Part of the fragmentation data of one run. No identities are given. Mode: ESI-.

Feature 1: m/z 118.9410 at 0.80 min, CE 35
abundant: 118.941
less abundant: 95.951

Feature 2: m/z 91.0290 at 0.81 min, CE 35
abundant: 50.002	91.029
less abundant: 74.990
low abundance: 59.966	64.005	64.018	65.013	75.961

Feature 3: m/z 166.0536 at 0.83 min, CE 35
abundant: 79.956	166.054
low abundance: 80.964

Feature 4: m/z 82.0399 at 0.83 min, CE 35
abundant: 82.040
less abundant: 66.009
low abundance: 64.018	65.997

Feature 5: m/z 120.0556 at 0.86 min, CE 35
abundant: 120.056
low abundance: 55.989	65.013	79.029	111.152	114.999

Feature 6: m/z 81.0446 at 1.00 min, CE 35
abundant: 81.045
less abundant: 65.013
low abundance: 63.096	64.018

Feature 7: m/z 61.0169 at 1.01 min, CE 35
abundant: 60.992

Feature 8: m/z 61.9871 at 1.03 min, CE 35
abundant: 61.987

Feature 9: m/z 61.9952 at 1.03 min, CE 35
abundant: 61.987
less abundant: 61.995

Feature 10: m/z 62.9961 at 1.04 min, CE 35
abundant: 62.996

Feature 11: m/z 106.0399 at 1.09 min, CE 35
abundant: 106.040
less abundant: 64.018	65.013
low abundance: 79.029

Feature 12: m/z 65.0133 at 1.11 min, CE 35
abundant: 65.013
low abundance: 50.993	58.041

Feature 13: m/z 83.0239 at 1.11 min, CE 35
abundant: 83.024
low abundance: 65.013	66.958	68.000

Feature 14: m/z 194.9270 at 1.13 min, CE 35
abundant: 96.959

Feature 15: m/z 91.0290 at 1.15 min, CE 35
abundant: 50.002	91.029
less abundant: 74.990
low abundance: 59.966	61.930	64.005	64.018	65.013	73.902	75.961

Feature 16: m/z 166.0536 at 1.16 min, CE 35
abundant: 79.956	166.054
low abundance: 80.964

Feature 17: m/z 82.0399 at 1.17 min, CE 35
abundant: 82.040
less abundant: 66.009
low abundance: 59.919	64.018	65.997

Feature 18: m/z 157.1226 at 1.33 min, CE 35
abundant: 157.123
low abundance: 65.013	78.972	79.980	89.013	91.029	92.049	93.053	115.029	130.040

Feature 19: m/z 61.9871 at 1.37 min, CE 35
abundant: 61.987
less abundant: 61.995
low abundance: 61.962

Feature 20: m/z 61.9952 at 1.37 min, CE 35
abundant: 61.987
less abundant: 61.995
low abundance: 61.961

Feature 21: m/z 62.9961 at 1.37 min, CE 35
abundant: 62.996
low abundance: 56.032

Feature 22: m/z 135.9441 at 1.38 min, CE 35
abundant: 109.941	135.944

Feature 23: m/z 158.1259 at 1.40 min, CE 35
abundant: 158.126
low abundance: 92.049	131.036

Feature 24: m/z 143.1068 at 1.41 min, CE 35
abundant: 143.107
low abundance: 52.850	99.016

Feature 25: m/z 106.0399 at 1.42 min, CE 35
abundant: 106.040
less abundant: 64.018	65.013
low abundance: 79.029

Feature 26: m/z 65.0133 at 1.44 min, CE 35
abundant: 65.013
low abundance: 64.005

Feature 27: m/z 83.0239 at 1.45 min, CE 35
abundant: 83.024
low abundance: 50.046	56.000	65.013	65.997	66.958	68.000

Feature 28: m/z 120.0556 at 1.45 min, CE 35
abundant: 120.056
low abundance: 55.044	65.013	79.029	81.102	93.008	93.045	94.909	113.899	113.904

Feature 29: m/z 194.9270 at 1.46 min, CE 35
abundant: 96.959

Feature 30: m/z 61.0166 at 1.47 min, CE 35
abundant: 60.992
low abundance: 60.966	61.017

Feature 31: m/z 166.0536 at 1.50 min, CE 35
abundant: 79.956	166.054
low abundance: 80.964

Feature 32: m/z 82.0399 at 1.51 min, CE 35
abundant: 82.040
less abundant: 65.997	66.009
low abundance: 71.947	72.886

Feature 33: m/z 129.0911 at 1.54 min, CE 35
abundant: 129.091
low abundance: 61.691	62.726	69.080	74.773	79.705	80.043	121.282

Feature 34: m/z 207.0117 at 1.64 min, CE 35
abundant: 207.012
less abundant: 143.049
low abundance: 79.956	82.069	84.033	150.103	189.120

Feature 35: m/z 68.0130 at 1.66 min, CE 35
abundant: 50.002	68.013
low abundance: 64.226	65.997

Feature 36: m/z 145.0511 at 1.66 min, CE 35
abundant: 99.080	118.040	145.051
less abundant: 60.056	64.018	65.013	69.887	88.067
low abundance: 78.888	140.015

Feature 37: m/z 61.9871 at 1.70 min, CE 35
abundant: 61.987
less abundant: 61.995

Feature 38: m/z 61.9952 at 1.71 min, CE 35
abundant: 61.987
less abundant: 61.995

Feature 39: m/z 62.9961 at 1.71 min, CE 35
abundant: 62.996

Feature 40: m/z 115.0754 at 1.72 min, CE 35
abundant: 115.075
low abundance: 70.883	73.040	79.106

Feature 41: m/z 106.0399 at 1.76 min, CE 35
abundant: 106.040
less abundant: 64.018	65.013
low abundance: 79.029

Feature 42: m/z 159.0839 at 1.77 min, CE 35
abundant: 159.084
less abundant: 74.990	93.000
low abundance: 65.013	106.040	118.040	118.941	132.056	141.073	143.053

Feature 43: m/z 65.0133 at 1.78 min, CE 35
abundant: 65.013
low abundance: 64.005

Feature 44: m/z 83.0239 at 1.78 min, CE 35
abundant: 83.024
low abundance: 53.069	60.022	62.020	65.013	66.958	68.000

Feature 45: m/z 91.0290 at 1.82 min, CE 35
abundant: 50.002	91.029
less abundant: 74.990
low abundance: 59.966	64.006	64.018	65.013	68.078	75.961	88.090

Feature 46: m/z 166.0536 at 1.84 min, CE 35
abundant: 79.956	166.054
low abundance: 80.964

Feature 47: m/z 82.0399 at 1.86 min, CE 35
abundant: 82.040
less abundant: 66.009
low abundance: 58.951	64.018	65.997	68.025

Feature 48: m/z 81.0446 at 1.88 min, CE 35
abundant: 81.045
less abundant: 65.013
low abundance: 64.018

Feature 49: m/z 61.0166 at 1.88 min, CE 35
abundant: 60.992
low abundance: 60.967	61.018

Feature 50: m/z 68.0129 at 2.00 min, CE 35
abundant: 50.002	68.013
low abundance: 53.805	54.986	56.276	59.390	65.185	65.997

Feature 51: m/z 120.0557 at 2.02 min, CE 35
abundant: 120.056
low abundance: 65.013	78.110	79.029	87.965	105.032

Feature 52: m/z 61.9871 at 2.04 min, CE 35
abundant: 61.987
less abundant: 61.995

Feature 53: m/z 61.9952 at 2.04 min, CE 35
abundant: 61.987
less abundant: 61.995

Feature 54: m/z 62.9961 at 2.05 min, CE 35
abundant: 62.996

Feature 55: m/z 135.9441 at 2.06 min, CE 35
abundant: 109.941	135.944

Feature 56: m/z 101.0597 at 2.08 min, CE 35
abundant: 101.060
low abundance: 53.509	59.670	62.987	63.756	64.810	77.177	80.678

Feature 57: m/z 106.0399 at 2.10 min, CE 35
abundant: 106.040
less abundant: 64.018	65.013
low abundance: 79.029

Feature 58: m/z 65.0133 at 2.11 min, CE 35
abundant: 65.013
low abundance: 64.006

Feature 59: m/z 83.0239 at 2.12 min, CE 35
abundant: 83.024
low abundance: 62.979	65.013	66.958	68.000

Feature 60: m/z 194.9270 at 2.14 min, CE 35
abundant: 96.959

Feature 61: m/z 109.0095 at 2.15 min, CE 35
abundant: 67.029
less abundant: 58.029	68.013	82.029	109.010
low abundance: 50.002	64.018	65.013	79.029	89.003

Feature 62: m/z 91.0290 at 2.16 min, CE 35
abundant: 74.990	91.029
less abundant: 50.002	59.966
low abundance: 64.018	65.013	75.961

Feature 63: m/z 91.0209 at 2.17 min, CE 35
abundant: 74.990
less abundant: 50.002	59.966	91.021
low abundance: 75.961

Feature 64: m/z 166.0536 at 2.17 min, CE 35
abundant: 79.956	166.054
low abundance: 80.964

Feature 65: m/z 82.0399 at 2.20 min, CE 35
abundant: 82.040
less abundant: 66.009
low abundance: 65.997	70.915

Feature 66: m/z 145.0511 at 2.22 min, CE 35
abundant: 118.040	145.051
low abundance: 58.963

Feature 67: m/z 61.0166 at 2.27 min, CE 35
abundant: 60.992
low abundance: 61.017

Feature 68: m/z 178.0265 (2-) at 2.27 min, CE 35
abundant: 120.021
less abundant: 136.015	196.053
low abundance: 105.044	152.010	167.050	184.053	222.682	284.069	351.850

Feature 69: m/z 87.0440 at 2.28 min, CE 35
abundant: 87.044
low abundance: 69.090	81.951	84.020

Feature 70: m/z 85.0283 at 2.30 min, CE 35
abundant: 85.028
less abundant: 68.955
low abundance: 51.921	67.971

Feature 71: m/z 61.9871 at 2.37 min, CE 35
abundant: 61.987
less abundant: 61.995

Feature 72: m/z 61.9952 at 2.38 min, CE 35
abundant: 61.987
less abundant: 61.995

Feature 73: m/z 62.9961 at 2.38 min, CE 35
abundant: 62.996

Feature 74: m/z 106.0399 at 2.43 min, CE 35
abundant: 106.040
less abundant: 64.018	65.013
low abundance: 79.029

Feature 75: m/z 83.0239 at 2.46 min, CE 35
abundant: 83.024
low abundance: 53.027	65.013	66.958	68.000

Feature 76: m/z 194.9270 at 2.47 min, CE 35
abundant: 96.959

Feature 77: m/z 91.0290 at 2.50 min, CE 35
abundant: 50.002	74.990	91.029
less abundant: 59.966
low abundance: 63.926	64.006	64.018	65.013	75.961

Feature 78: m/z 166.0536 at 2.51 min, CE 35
abundant: 79.956	166.054
low abundance: 80.964

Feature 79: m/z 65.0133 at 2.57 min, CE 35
abundant: 65.013
low abundance: 64.005	65.064

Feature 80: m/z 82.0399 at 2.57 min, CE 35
abundant: 82.040
less abundant: 66.009
low abundance: 55.908	64.018

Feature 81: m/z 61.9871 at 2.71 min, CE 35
abundant: 61.987
less abundant: 61.995

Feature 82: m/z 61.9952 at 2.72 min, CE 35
abundant: 61.987
less abundant: 61.995

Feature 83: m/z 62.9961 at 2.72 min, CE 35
abundant: 62.996
low abundance: 50.905	56.031	59.012

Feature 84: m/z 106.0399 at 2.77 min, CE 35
abundant: 106.040
less abundant: 64.018	65.013
low abundance: 79.029

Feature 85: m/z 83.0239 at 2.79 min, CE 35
abundant: 83.024
less abundant: 66.958
low abundance: 65.013	68.000

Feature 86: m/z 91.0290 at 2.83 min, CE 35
abundant: 50.002	74.990	91.029
low abundance: 52.926	59.013	59.966	64.005	64.018	65.013

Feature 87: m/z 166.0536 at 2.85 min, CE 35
abundant: 79.956	166.054
low abundance: 80.964

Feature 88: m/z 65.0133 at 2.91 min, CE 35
abundant: 65.013
low abundance: 57.024	60.029

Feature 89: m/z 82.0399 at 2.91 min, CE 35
abundant: 82.040
less abundant: 66.009
low abundance: 52.023	65.997

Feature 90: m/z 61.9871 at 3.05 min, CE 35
abundant: 61.987
less abundant: 61.995

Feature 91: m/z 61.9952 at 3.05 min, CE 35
abundant: 61.987
less abundant: 61.995

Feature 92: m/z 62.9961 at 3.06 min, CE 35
abundant: 62.996
low abundance: 55.013

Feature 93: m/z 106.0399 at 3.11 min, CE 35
abundant: 106.040
less abundant: 64.018	65.013
low abundance: 79.029

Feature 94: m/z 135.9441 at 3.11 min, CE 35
abundant: 109.941	135.944

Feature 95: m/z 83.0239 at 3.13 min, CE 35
abundant: 83.024
low abundance: 57.069	58.085	65.013	66.958	68.000	74.045

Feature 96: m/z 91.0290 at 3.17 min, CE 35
abundant: 50.002	74.990	91.029
low abundance: 59.966	64.005	64.018	65.013	82.874

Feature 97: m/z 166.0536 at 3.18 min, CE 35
abundant: 79.956	166.054
low abundance: 80.964

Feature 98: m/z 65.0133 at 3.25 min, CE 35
abundant: 65.013
low abundance: 64.006

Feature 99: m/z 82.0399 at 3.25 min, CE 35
abundant: 82.040
less abundant: 66.009
low abundance: 52.082	64.018	65.997

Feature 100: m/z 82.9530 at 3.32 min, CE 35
abundant: 82.953
low abundance: 65.013	66.958	68.000

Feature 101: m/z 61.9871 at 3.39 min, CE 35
abundant: 61.987
less abundant: 61.995

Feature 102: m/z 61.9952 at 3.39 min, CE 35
abundant: 61.987
less abundant: 61.995

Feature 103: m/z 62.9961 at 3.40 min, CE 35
abundant: 62.996

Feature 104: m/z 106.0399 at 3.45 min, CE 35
abundant: 106.040
less abundant: 64.018	65.013
low abundance: 79.029

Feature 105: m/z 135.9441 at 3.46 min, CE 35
abundant: 109.941	135.944

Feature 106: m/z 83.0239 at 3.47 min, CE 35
abundant: 83.024
low abundance: 65.013	66.958	68.000	70.924

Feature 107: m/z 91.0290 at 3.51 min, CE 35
abundant: 50.002	91.029
less abundant: 74.990
low abundance: 57.951	59.966	60.998	64.005	64.018	65.013	66.992

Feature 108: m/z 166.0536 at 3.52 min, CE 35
abundant: 79.956	166.054
low abundance: 80.964

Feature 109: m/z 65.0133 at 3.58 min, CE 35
abundant: 65.013
low abundance: 64.005

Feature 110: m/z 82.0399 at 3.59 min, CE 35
abundant: 82.040
less abundant: 66.009
low abundance: 64.018	65.997	67.885	70.947

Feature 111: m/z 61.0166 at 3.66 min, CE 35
abundant: 60.992
low abundance: 60.967	61.016

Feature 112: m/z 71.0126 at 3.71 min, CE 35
abundant: 71.013
low abundance: 51.325	51.587	51.764	54.468	55.891	63.142

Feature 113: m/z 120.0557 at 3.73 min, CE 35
abundant: 120.056
low abundance: 64.984	65.013	79.029	88.050	105.032	117.975

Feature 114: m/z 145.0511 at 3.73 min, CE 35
abundant: 118.040	145.051
low abundance: 56.947	126.999

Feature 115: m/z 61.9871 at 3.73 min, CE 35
abundant: 61.987
less abundant: 61.995

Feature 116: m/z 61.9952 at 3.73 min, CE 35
abundant: 61.987
less abundant: 61.995

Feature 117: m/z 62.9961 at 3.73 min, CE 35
abundant: 62.996

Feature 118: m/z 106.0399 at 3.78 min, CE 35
abundant: 106.040
less abundant: 64.018	65.013
low abundance: 79.029

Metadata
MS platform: Q Exactive
Study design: Stable-isotope probing of natural North Pacific marine microbial communities to track degradation of homarine. Seawater was spiked with 2H3-homarine or left unamended and particulate metabolites were sampled at 2, 24 and 48 hours at two stations.
Run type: pooled QC
Method: data-dependent acquisition, negative mode, collision energy 35
Sample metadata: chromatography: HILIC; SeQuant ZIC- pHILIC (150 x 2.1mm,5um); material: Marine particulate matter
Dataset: Homarine catabolism: Isotope-tracing metabolomics experiments for cruise TN397
Repository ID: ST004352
